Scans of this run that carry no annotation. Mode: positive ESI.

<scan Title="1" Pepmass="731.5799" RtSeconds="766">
<peak_mz>132.986 135.002 293.206 321.240 475.342 476.343 503.370 504.376 575.500 587.472 615.502 616.504 729.564 731.581</peak_mz>
<abundance>2 4 6 10 6 2 4 2 3 5 4 2 5 100</abundance>
</scan>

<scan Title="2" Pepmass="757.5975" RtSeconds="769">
<peak_mz>293.210 321.240 322.243 475.342 613.492 618.510 619.480 619.522 641.510 755.452 755.585 757.597</peak_mz>
<abundance>3 10 3 11 3 3 3 4 4 3 6 100</abundance>
</scan>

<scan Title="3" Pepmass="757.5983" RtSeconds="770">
<peak_mz>293.206 321.238 437.360 475.339 476.348 619.476 641.519 755.451 755.583 757.597</peak_mz>
<abundance>5 9 4 7 3 2 6 3 4 100</abundance>
</scan>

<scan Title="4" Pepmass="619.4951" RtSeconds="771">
<peak_mz>331.955 391.274 415.970 477.985 509.463 540.003 558.008 617.478 619.492</peak_mz>
<abundance>12 9 10 20 15 43 16 10 100</abundance>
</scan>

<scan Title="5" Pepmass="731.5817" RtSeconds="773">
<peak_mz>293.212 321.237 411.344 447.310 477.358 615.505 727.985 729.563 731.582</peak_mz>
<abundance>7 10 6 6 5 5 4 6 100</abundance>
</scan>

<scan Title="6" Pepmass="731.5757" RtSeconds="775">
<peak_mz>293.215 321.242 411.345 447.314 643.534 727.974 729.567 731.581</peak_mz>
<abundance>4 11 3 6 3 3 4 100</abundance>
</scan>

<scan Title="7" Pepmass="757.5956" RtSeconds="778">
<peak_mz>319.224 320.228 321.245 501.363 502.394 529.382 557.415 585.445 613.491 755.456 757.597</peak_mz>
<abundance>16 3 3 4 2 5 2 2 3 3 100</abundance>
</scan>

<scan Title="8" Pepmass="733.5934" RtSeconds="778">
<peak_mz>321.238 323.259 411.347 477.352 503.369 617.512 730.568 731.469 731.581 733.596</peak_mz>
<abundance>9 5 8 6 4 6 4 5 92 100</abundance>
</scan>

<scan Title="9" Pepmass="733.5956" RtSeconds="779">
<peak_mz>321.240 322.241 411.348 439.372 475.340 477.351 615.504 730.565 731.581 733.599</peak_mz>
<abundance>11 4 6 5 5 6 4 4 58 100</abundance>
</scan>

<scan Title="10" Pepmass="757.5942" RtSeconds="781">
<peak_mz>319.224 320.230 321.242 437.363 439.383 479.376 501.355 613.480 614.479 755.452 757.595</peak_mz>
<abundance>18 3 2 3 2 3 8 4 3 3 100</abundance>
</scan>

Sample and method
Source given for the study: food fermentation metagenome
Acquired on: maXis
Preparation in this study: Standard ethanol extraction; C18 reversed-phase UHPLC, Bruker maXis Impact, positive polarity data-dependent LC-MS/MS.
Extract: ethanol
Method: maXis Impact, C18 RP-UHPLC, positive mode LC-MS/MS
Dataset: GFOP - Food - Plate4 fermented
